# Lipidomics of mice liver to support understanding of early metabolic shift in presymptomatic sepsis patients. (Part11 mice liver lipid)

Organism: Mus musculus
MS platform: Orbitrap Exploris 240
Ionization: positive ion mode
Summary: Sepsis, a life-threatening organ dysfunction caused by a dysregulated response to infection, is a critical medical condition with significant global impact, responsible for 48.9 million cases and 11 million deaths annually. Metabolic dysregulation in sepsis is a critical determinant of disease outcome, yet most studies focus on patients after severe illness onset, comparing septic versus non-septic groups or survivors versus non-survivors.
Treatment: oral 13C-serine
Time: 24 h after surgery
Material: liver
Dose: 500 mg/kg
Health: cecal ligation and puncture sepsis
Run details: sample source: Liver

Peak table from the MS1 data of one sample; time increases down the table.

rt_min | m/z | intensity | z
13.62 | 951.638 | 3.4e5 | -
13.62 | 665.460 | 3.4e5 | -
13.62 | 413.312 | 3.1e5 | -
13.62 | 299.062 | 3.1e5 | -
13.62 | 426.343 | 2.1e5 | -
13.63 | 810.153 | 4.1e5 | -
13.63 | 227.450 | 3.7e5 | -
13.63 | 815.639 | 3.1e5 | -
13.63 | 936.750 | 2.9e5 | -
13.63 | 424.363 | 2.3e5 | -
13.63 | 514.395 | 2.0e5 | -
13.63 | 354.285 | 1.6e5 | -
13.64 | 924.269 | 1.1e6 | -
13.64 | 723.531 | 9.0e5 | -
13.64 | 877.639 | 7.8e5 | 1
13.64 | 926.267 | 5.9e5 | 1
13.64 | 871.621 | 4.7e5 | 1
13.64 | 1404.173 | 4.1e5 | -
13.65 | 693.565 | 7.1e5 | -
13.65 | 1135.255 | 7.0e5 | 1
13.65 | 814.284 | 6.9e5 | -
13.65 | 815.285 | 6.1e5 | 1
13.65 | 838.629 | 5.6e5 | -
13.65 | 659.484 | 3.5e5 | -
13.65 | 665.497 | 2.0e5 | -
13.65 | 569.514 | 1.6e5 | -
13.66 | 628.587 | 5.5e5 | 1
13.66 | 1192.309 | 4.1e5 | 1
13.66 | 1191.313 | 3.4e5 | -
13.66 | 615.571 | 2.5e5 | -
13.66 | 704.516 | 1.8e5 | -
13.66 | 969.737 | 1.7e5 | -
13.66 | 869.146 | 1.4e5 | -
13.68 | 651.532 | 2.9e5 | -
13.68 | 684.239 | 2.7e5 | -
13.68 | 1190.319 | 2.7e5 | -
13.68 | 685.240 | 2.0e5 | -
13.68 | 830.643 | 1.9e5 | -
13.68 | 646.577 | 1.8e5 | -
13.68 | 350.254 | 1.3e5 | -
